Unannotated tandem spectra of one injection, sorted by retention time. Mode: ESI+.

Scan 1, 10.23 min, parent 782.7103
184.0738: 74%
495.4391: 10%
509.4554: 58%
523.4701: 45%
537.4839: 45%
551.5021: 9%
565.5134: 8%
782.7192: 100%

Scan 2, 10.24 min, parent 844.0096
184.0752: 39%
250.2546: 26%
280.3066: 8%
523.4756: 11%
544.5452: 100%
546.4630: 8%
546.5703: 44%
548.5848: 32%
572.5551: 14%
572.5842: 44%
573.4805: 19%
575.4935: 12%
577.5131: 14%
578.5156: 10%
605.5687: 6%
632.0187: 9%
785.5771: 7%
785.6002: 41%
826.6825: 24%
826.7666: 24%
826.8000: 34%
827.6874: 14%

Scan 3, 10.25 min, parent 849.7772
547.4709: 6%
548.4723: 23%
549.4771: 55%
550.4847: 81%
551.4910: 85%
552.4953: 68%
553.5078: 9%
554.5098: 7%
573.4844: 8%
574.4870: 37%
575.4922: 84%
576.4985: 100%
577.5074: 71%
578.5109: 62%
579.5210: 6%
580.5273: 6%
602.5197: 12%
603.5233: 27%
604.5260: 31%
605.5363: 8%
606.5416: 8%
832.7294: 32%

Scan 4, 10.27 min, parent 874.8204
261.2205: 2%
263.2363: 4%
264.2401: 3%
313.2728: 2%
339.2851: 2%
573.4846: 12%
574.4880: 40%
575.4956: 74%
576.5026: 100%
577.5059: 99%
578.5186: 20%
579.5223: 20%
599.5009: 22%
600.5040: 74%
601.5072: 89%
602.5196: 30%
603.5228: 37%
605.5366: 3%
839.7326: 9%
856.7343: 3%
857.7436: 77%
871.9541: 6%

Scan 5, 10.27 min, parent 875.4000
262.2269: 1%
263.2356: 3%
264.2391: 3%
313.2724: 2%
339.2834: 2%
573.4864: 6%
574.4877: 23%
575.4954: 52%
576.5044: 84%
577.5081: 100%
578.5131: 28%
579.5209: 14%
580.5247: 2%
599.4988: 11%
600.5047: 48%
601.5084: 66%
602.5172: 28%
603.5233: 24%
604.5291: 5%
839.7264: 4%
857.7448: 38%
858.7507: 13%

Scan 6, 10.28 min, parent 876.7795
59.0636: 1%
263.2360: 1%
264.2415: 1%
574.4929: 1%
575.4935: 5%
576.4986: 10%
577.5079: 14%
578.5087: 16%
579.5158: 11%
580.5231: 2%
581.5300: 1%
600.5042: 2%
601.5065: 6%
602.5102: 11%
603.5160: 10%
604.5261: 3%
605.5273: 3%
841.7453: 1%
859.7517: 11%
876.7782: 100%

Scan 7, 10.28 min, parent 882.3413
184.0799: 5%
243.2127: 2%
525.4682: 3%
573.4876: 4%
575.4969: 9%
577.8083: 4%
578.5073: 7%
578.7900: 2%
578.8270: 10%
579.8123: 7%
595.4677: 1%
597.4891: 8%
599.4937: 15%
599.5158: 1%
600.5088: 2%
603.5440: 6%
609.8481: 16%
621.4951: 8%
625.5126: 10%
863.7219: 4%
877.7228: 100%

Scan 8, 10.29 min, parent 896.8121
203.1798: 4%
239.2368: 3%
269.2258: 6%
287.2366: 8%
293.2245: 3%
311.2386: 7%
313.2721: 13%
337.2726: 4%
339.2881: 4%
549.4854: 30%
551.5017: 92%
573.4873: 4%
575.5013: 100%
577.5170: 26%
597.4850: 16%
599.5018: 27%
601.5141: 5%
623.5010: 74%
625.5151: 13%
861.7231: 4%
879.7391: 42%
893.8934: 3%

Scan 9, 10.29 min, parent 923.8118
311.2375: 6%
313.2621: 9%
339.2888: 8%
575.5009: 46%
576.5047: 71%
577.5174: 69%
578.5200: 100%
600.5026: 6%
601.5164: 29%
602.5206: 53%
603.5305: 6%
604.5349: 12%
623.5013: 22%
624.5049: 45%
625.5168: 14%
626.5208: 30%
649.5161: 22%
650.5208: 52%
652.5349: 5%
888.7468: 4%
906.7574: 64%
920.8102: 7%

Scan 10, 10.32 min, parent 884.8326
264.2688: 7%
269.2270: 5%
287.2362: 7%
313.2718: 5%
537.4841: 19%
561.4826: 9%
563.4981: 100%
565.5136: 6%
575.4984: 15%
577.5214: 5%
585.4828: 17%
586.5901: 9%
587.5008: 25%
589.5142: 10%
597.4832: 9%
599.5003: 24%
604.5968: 7%
611.4981: 22%
613.5162: 7%
625.5135: 15%
866.8243: 53%
867.7343: 33%

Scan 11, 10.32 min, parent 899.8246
261.2214: 4%
263.2371: 5%
337.2734: 4%
339.2893: 6%
550.4876: 5%
575.5010: 17%
576.5043: 29%
578.5186: 6%
598.4863: 4%
599.5001: 66%
600.5031: 93%
601.5152: 74%
602.5178: 100%
603.5325: 24%
604.5350: 45%
625.5155: 14%
626.5191: 31%
627.5313: 4%
628.5344: 10%
864.7465: 14%
882.7564: 93%
896.8870: 7%

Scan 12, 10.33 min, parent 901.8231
59.0636: 8%
575.4959: 5%
576.5038: 12%
577.5065: 14%
578.5124: 11%
597.8563: 4%
599.4992: 11%
600.5020: 39%
601.5074: 77%
602.5146: 100%
603.5231: 85%
604.5270: 80%
605.5366: 20%
606.5406: 16%
626.5167: 7%
627.5226: 14%
628.5267: 16%
629.5371: 4%
630.5406: 5%
866.7505: 9%
884.7628: 85%
898.8820: 6%

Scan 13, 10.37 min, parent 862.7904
561.4850: 24%
562.4876: 63%
563.4934: 100%
564.5046: 89%
565.5057: 94%
574.4886: 10%
575.4959: 27%
576.5030: 41%
577.5070: 52%
579.5245: 6%
587.4993: 13%
588.5045: 45%
589.5059: 59%
590.5178: 20%
591.5224: 26%
601.5155: 13%
602.5200: 46%
603.5221: 59%
604.5345: 14%
605.5350: 16%
844.8311: 9%
845.7465: 29%

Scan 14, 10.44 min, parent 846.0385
184.0755: 18%
252.2649: 86%
546.5439: 16%
546.5636: 100%
546.5887: 8%
547.4651: 32%
572.5953: 24%
574.5861: 73%
787.6094: 29%
828.7040: 39%
828.7812: 49%

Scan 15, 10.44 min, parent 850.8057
239.2359: 1%
263.2368: 1%
313.2728: 1%
314.2766: 1%
548.4730: 1%
549.4832: 17%
550.4879: 50%
551.4927: 60%
552.5032: 31%
553.5067: 33%
575.5010: 21%
576.5037: 83%
577.5080: 100%
578.5186: 32%
579.5222: 37%
603.5336: 2%
604.5341: 8%
605.5386: 12%
815.7289: 1%
833.7372: 6%
848.0389: 3%

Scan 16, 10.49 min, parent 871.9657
243.2154: 10%
250.2507: 29%
313.2744: 6%
369.3531: 65%
549.4964: 20%
550.4827: 13%
572.5694: 100%
573.4769: 23%
574.5820: 36%
574.6048: 18%
576.5068: 10%
576.6085: 16%
598.4800: 17%
598.5756: 16%
598.6035: 8%
599.5206: 5%
600.5059: 21%
600.6036: 16%
601.5127: 11%
854.7339: 10%
854.8113: 10%
854.8344: 62%

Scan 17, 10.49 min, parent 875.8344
239.2372: 2%
245.2261: 2%
263.2367: 7%
264.2404: 4%
265.2524: 4%
313.2731: 4%
339.2886: 4%
340.2924: 2%
552.5026: 2%
573.4813: 2%
574.4875: 4%
575.4976: 76%
576.5008: 93%
577.5125: 70%
578.5157: 87%
601.5132: 74%
602.5165: 100%
603.5319: 19%
604.5320: 38%
840.7445: 8%
858.7548: 44%
872.9688: 8%

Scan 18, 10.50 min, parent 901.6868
263.2378: 4%
265.2532: 4%
289.2527: 2%
339.2896: 5%
340.2932: 3%
575.4999: 4%
576.5036: 7%
577.5166: 11%
578.5201: 19%
599.5007: 12%
600.5052: 22%
601.5153: 86%
602.5181: 100%
603.5316: 62%
604.5337: 78%
606.5499: 4%
627.5313: 12%
628.5356: 26%
630.5510: 3%
866.7625: 9%
884.7725: 55%
898.8990: 6%

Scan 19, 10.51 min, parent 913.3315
264.2686: 11%
589.5175: 5%
591.5298: 30%
592.5266: 5%
601.5182: 12%
602.5199: 13%
603.5318: 12%
604.5385: 11%
607.8502: 8%
608.8573: 88%
609.8630: 100%
610.8705: 87%
611.8770: 51%
612.8819: 30%
613.5167: 10%
613.8859: 13%
614.6248: 9%
625.5184: 7%
628.5297: 5%
894.8566: 47%
895.7713: 9%
895.8631: 7%

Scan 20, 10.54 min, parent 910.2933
577.4958: 1%
604.8549: 1%
605.8366: 12%
606.8228: 4%
606.8434: 14%
607.8504: 15%
607.8946: 1%
608.8604: 17%
609.8456: 1%
609.8674: 8%
610.8682: 11%
611.8754: 6%
612.8856: 3%
613.8816: 1%
621.4948: 2%
623.4913: 1%
625.5228: 2%
627.5452: 2%
892.8618: 2%
893.8004: 2%
905.7514: 24%
910.2990: 100%

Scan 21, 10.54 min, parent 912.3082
287.2392: 1%
327.2851: 1%
565.5141: 2%
589.5047: 1%
591.5327: 8%
606.8464: 2%
607.8472: 19%
608.8547: 23%
609.8651: 17%
610.8699: 13%
611.5075: 1%
611.8758: 10%
612.8835: 6%
613.5277: 2%
613.8789: 2%
613.8979: 1%
625.5176: 3%
632.6241: 1%
894.8557: 5%
895.7567: 2%
895.7918: 1%
912.3088: 100%

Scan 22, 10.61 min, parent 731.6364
59.0632: 33%
184.0718: 11%
731.6336: 100%

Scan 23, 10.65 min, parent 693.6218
147.1166: 3%
148.1209: 2%
149.1270: 2%
161.1345: 2%
162.1370: 2%
163.1421: 2%
204.1818: 2%
220.2147: 2%
230.2002: 2%
231.2010: 2%
244.2136: 2%
245.2215: 2%
258.2304: 2%
261.2527: 2%
369.3508: 27%
370.1820: 2%
370.3531: 92%
371.3572: 100%
372.3599: 42%
676.5632: 2%
676.5968: 3%
693.6223: 63%

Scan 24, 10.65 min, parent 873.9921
252.2635: 10%
552.4830: 12%
574.4965: 26%
574.5781: 29%
574.5997: 65%
575.4911: 58%
575.5078: 15%
576.4979: 100%
576.5293: 23%
576.5943: 19%
576.6257: 12%
599.4975: 25%
600.4863: 12%
600.5058: 45%
600.6064: 28%
602.5225: 48%
603.5656: 9%
838.7268: 11%
856.7206: 22%
856.7535: 21%
856.8464: 41%
856.8857: 11%

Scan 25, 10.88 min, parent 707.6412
59.0629: 33%
59.0862: 1%
163.1468: 1%
184.0698: 1%
195.0334: 1%
215.1771: 1%
233.2303: 1%
257.2289: 1%
259.2399: 2%
287.2724: 2%
301.2948: 1%
369.3503: 11%
370.3477: 1%
383.3674: 3%
384.3742: 7%
385.3698: 1%
553.1057: 1%
689.6886: 1%
690.3528: 2%
690.6198: 4%
705.3532: 1%
707.6396: 100%

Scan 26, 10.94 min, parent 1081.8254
116.9698: 3%
152.9898: 1%
184.0743: 3%
195.0369: 59%
369.3482: 3%
369.3625: 4%
370.3575: 3%
979.1823: 1%
986.7620: 1%
1021.9275: 4%
1081.8313: 100%

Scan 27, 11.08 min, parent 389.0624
116.9681: 24%
134.9782: 4%
152.9879: 2%
195.0361: 100%
371.0535: 18%
389.0642: 7%

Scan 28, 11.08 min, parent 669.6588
135.1170: 1%
147.1167: 2%
149.1329: 1%
161.1321: 3%
175.1486: 1%
189.1635: 1%
215.1764: 1%
233.2277: 1%
243.2107: 1%
257.2245: 1%
259.2403: 1%
288.2737: 1%
369.3514: 69%
370.3545: 100%

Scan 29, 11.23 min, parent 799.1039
217.0183: 52%
393.0348: 2%
411.0450: 100%
587.0514: 3%
605.0714: 32%
781.0850: 2%
799.0967: 20%

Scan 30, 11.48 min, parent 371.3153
59.0630: 21%
116.9678: 47%
129.0549: 6%
134.9796: 5%
152.9884: 3%
177.1417: 3%
184.8574: 7%
190.8813: 3%
192.8960: 3%
195.0355: 100%
210.9000: 3%
232.9792: 4%
252.9599: 3%
268.2608: 10%
268.9460: 9%
294.9992: 3%
310.9964: 13%
329.0034: 23%
353.0438: 8%
354.3399: 2%
354.3736: 9%
371.3112: 6%

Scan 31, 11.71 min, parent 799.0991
217.0174: 51%
393.0345: 2%
411.0458: 100%
587.0560: 4%
605.0727: 31%
799.1008: 18%

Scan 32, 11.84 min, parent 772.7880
125.1353: 2%
184.0727: 32%
223.2444: 1%
279.2295: 3%
475.5214: 42%
492.5424: 3%
755.6015: 2%
755.7551: 74%
772.7831: 100%

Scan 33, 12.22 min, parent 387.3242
59.0636: 10%
107.0858: 4%
116.9683: 17%
193.0198: 15%
193.0574: 42%
195.0353: 73%
196.9639: 3%
217.0167: 38%
239.0081: 11%
327.0002: 3%
327.0772: 38%
327.2264: 9%
328.0842: 10%
351.2957: 6%
369.0410: 23%
369.2679: 9%
369.3058: 3%
370.1259: 13%
370.1933: 3%
370.2571: 8%
370.3533: 16%
387.3251: 100%

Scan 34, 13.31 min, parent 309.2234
59.0498: 11%
59.0622: 52%
80.9492: 22%
107.9673: 52%
116.9664: 100%
195.0358: 50%
196.0431: 30%
227.0408: 86%
267.9875: 23%

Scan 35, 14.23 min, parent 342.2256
59.0626: 13%
95.0845: 3%
116.9687: 23%
171.1004: 6%
180.9742: 17%
195.0356: 94%
249.1796: 10%
260.0649: 35%
282.0971: 7%
301.0770: 53%
301.1439: 23%
307.1823: 6%
307.2694: 11%
324.2125: 68%
325.1997: 4%
325.3185: 23%
342.2218: 100%

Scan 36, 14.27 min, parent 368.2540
59.0625: 2%
87.0451: 1%
101.0601: 11%
149.0246: 2%
161.8487: 1%
173.0760: 1%
195.0365: 4%
293.2256: 1%
307.9840: 8%
333.2407: 2%
333.2812: 11%
351.2035: 1%
351.2365: 22%
351.2689: 1%
351.2861: 2%
368.2530: 100%

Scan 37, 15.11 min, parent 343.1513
59.0621: 1%
62.9835: 4%
105.0304: 14%
149.0183: 3%
163.0777: 4%
195.0386: 2%
217.0173: 5%
238.9992: 100%
240.2328: 7%
261.1024: 2%

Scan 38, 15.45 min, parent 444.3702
59.0633: 97%
121.0674: 2%
133.0884: 3%
185.0152: 6%
185.1169: 24%
209.1152: 6%
217.0141: 3%
250.1783: 37%
277.2135: 4%
315.1761: 49%
347.3154: 8%
384.2074: 13%
384.2282: 9%
427.3011: 100%
427.3308: 9%
427.3755: 61%

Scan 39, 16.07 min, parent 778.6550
193.0157: 1%
209.0110: 2%
221.0482: 11%
237.0412: 5%
239.0526: 1%
253.0327: 1%
461.2935: 3%
473.3321: 13%
479.3051: 3%
491.3362: 14%
507.4371: 6%
725.6002: 2%
743.6191: 100%
760.6426: 2%
761.6168: 20%
761.6765: 3%
778.6541: 75%

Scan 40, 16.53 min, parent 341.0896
59.0634: 8%
152.0594: 12%
165.0692: 3%
217.0161: 4%
228.0909: 6%
229.0439: 18%
247.0504: 2%
259.0642: 100%
265.0636: 3%

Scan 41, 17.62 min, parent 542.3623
101.0610: 21%
195.0363: 2%
217.1428: 2%
222.9885: 4%
225.0093: 25%
235.0273: 10%
495.2945: 15%
507.3356: 100%
525.3547: 38%
525.3917: 8%

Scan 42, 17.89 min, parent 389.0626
116.9682: 25%
134.9789: 4%
152.9893: 2%
195.0360: 100%
329.0074: 1%
371.0540: 21%
389.0641: 7%

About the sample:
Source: Homo sapiens
Treatment: before aromatase inhibitor therapy
Clinical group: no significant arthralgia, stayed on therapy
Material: serum
Time: baseline
Method: positive mode
Study: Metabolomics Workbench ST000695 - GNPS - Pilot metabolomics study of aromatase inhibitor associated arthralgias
